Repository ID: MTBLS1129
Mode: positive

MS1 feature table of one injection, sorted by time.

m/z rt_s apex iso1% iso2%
257.975 3 6.4e3 - -
249.918 3 2.8e3 - -
282.907 4 2.4e3 - -
255.010 5 4.1e3 - -
220.026 5 6.1e3 - -
146.974 6 3.4e3 - -
266.885 6 2.5e3 - -
232.927 6 6.0e3 - -
239.969 6 3.5e3 - -
260.925 7 2.5e3 - -
230.893 8 3.9e3 - -
271.920 8 3.7e3 - -
271.916 9 4.0e3 - -
272.936 10 5.5e3 - -
274.965 11 3.7e3 - -
216.086 11 3.7e3 - -
229.142 11 2.8e3 - -
272.933 11 5.3e3 - -
218.974 11 4.5e3 - -
220.169 13 4.7e3 - -
129.979 13 4.0e3 - -
219.899 13 2.5e3 - -
279.092 14 6.8e3 - -
146.976 14 3.2e3 - -
232.927 14 6.1e3 - -
191.939 14 2.7e3 - -
231.907 15 5.0e3 - -
266.878 15 2.4e3 - -
241.983 15 3.3e3 - -
282.907 15 2.6e3 - -
218.977 16 4.0e3 - -
160.986 16 1.5e4 - -
271.920 16 3.9e3 - -
295.119 16 1.5e4 13 58
279.096 16 6.3e3 - -
272.936 16 5.5e3 - -
126.990 16 4.5e3 - -
236.999 16 3.9e3 - -
322.138 16 3.2e3 - -
307.145 16 2.7e3 - -
303.108 16 2.3e3 - -
305.148 16 7.9e3 - -
220.023 16 6.6e3 - -
112.111 17 1.4e4 7 -
265.143 17 7.8e3 - -
232.930 17 6.5e3 - -
267.143 17 3.3e3 - -
146.164 17 1.5e4 11 -
208.086 17 3.5e3 - -
145.000 17 4.6e3 - -
204.045 18 3.9e3 - -
275.987 18 3.1e3 - -
123.040 18 1.8e4 - -
257.979 18 1.3e4 - -
255.942 18 1.2e4 - -
151.035 18 1.0e4 18 -
239.966 18 8.2e3 - -
169.045 18 7.9e3 - -
271.916 18 6.0e3 - -
274.965 18 5.9e3 - -
173.000 18 4.3e3 - -
200.992 18 3.6e3 - -
186.036 18 3.1e3 - -
125.037 18 2.8e3 - -
341.103 18 2.8e3 - -
300.077 18 2.7e3 - -
309.937 18 2.4e3 - -
262.010 18 2.3e3 - -
82.012 18 7.6e3 - -
126.101 18 6.4e3 - -
109.075 18 5.6e3 - -
137.986 18 3.7e3 - -
124.041 18 3.4e3 - -
258.979 18 2.4e3 - -
315.020 19 8.6e3 - -
129.100 19 6.6e3 - -
299.042 19 5.1e3 - -
171.148 19 4.5e3 - -
309.170 19 3.1e3 - -
231.067 19 1.5e4 - -
188.175 19 1.4e4 - -
389.022 19 4.3e3 - -
475.079 19 3.4e3 - -
427.156 19 3.0e3 - -
383.005 19 2.5e3 - -
213.074 20 1.9e4 - -
219.083 20 1.6e4 - -
374.975 20 1.6e4 - -
436.948 20 1.3e4 - -
387.008 20 9.4e3 - -
337.011 20 7.2e3 - -
338.841 20 7.1e3 - -
456.849 20 5.9e3 - -
352.983 20 4.6e3 - -
259.071 20 3.8e3 - -
212.843 20 3.3e3 - -
471.137 20 3.1e3 - -
196.868 20 3.0e3 - -
297.026 20 2.8e3 - -
438.948 20 2.5e3 - -
366.866 20 2.4e3 - -
158.092 20 1.6e4 10 -
116.069 20 6.2e3 - -
157.107 20 4.0e3 - -
190.002 21 3.6e3 - -
348.977 21 2.3e3 - -
206.054 21 1.9e4 - -
360.038 21 1.2e4 - -
130.524 21 1.1e4 - -
139.531 21 9.0e3 - -
249.046 21 8.4e3 19 -
304.988 21 8.0e3 - -
189.134 21 6.1e3 - -
352.058 21 6.0e3 - -
189.018 21 5.6e3 - -
201.544 21 5.6e3 - -
297.007 21 5.2e3 - -
328.056 21 4.9e3 - -
485.058 21 4.9e3 - -
169.059 21 4.2e3 - -
151.041 21 3.8e3 - -
312.031 21 3.5e3 - -
120.518 21 2.8e3 - -
306.997 21 2.6e3 - -
272.092 21 1.5e4 - -
347.037 21 9.8e3 - -
200.045 21 9.4e3 17 -
163.969 21 8.6e3 - -
172.521 21 8.1e3 - -
358.187 21 7.1e3 - -
124.999 21 6.1e3 - -
458.019 21 4.8e3 - -
386.964 21 4.6e3 - -
472.056 21 4.6e3 - -
220.968 21 3.7e3 - -
290.149 21 3.3e3 - -
346.043 21 3.3e3 - -
277.096 21 3.2e3 - -
452.044 21 3.1e3 - -
369.077 21 2.9e3 - -
368.089 21 2.8e3 - -
102.054 22 1.1e4 - -
311.023 22 1.1e4 - -
366.073 22 1.0e4 - -
442.010 22 8.2e3 - -
137.070 22 7.5e3 - -
319.998 22 5.8e3 - -
497.062 22 3.0e3 - -
304.162 22 2.9e3 - -
424.007 22 2.8e3 - -
302.971 22 2.8e3 - -
221.187 22 2.5e3 - -
283.985 22 1.4e4 - -
414.973 22 1.0e4 - -
489.119 22 8.7e3 - -
365.109 22 8.3e3 - -
319.010 22 4.4e3 - -
301.017 22 4.3e3 - -
464.049 22 4.1e3 - -
381.081 22 3.9e3 - -
276.157 22 3.1e3 - -
436.951 22 2.3e3 - -
193.930 22 1.2e4 - -
381.963 22 8.8e3 - -
419.914 22 4.0e3 - -
305.963 22 3.7e3 - -
452.927 22 3.1e3 - -
479.047 22 2.8e3 - -
262.103 22 2.6e3 - -
174.110 22 2.4e3 - -
218.983 22 1.2e4 - -
261.104 22 8.3e3 - -
320.229 22 7.0e3 - -
114.065 22 6.8e3 - -
179.990 22 5.9e3 18 -
207.986 22 5.8e3 - -
192.123 22 4.3e3 - -
249.155 22 3.8e3 - -
293.944 22 3.5e3 - -
181.952 22 2.7e3 - -
396.964 22 2.3e3 - -
210.933 22 2.3e3 - -
146.117 23 1.1e4 - -
223.965 23 6.1e3 - -
158.129 23 4.3e3 - -
120.101 23 3.7e3 - -
369.250 23 3.1e3 39 -
213.000 23 3.0e3 - -
332.098 23 2.8e3 - -
370.079 23 2.5e3 - -
177.006 23 1.6e4 - -
172.955 23 6.2e3 - -
317.195 23 4.7e3 - -
274.093 23 4.6e3 - -
192.889 23 2.4e3 - -
138.054 23 2.4e3 - -
102.090 23 1.7e4 - -
279.096 23 7.6e3 24 -
200.024 23 5.9e3 - -
233.915 23 3.3e3 - -
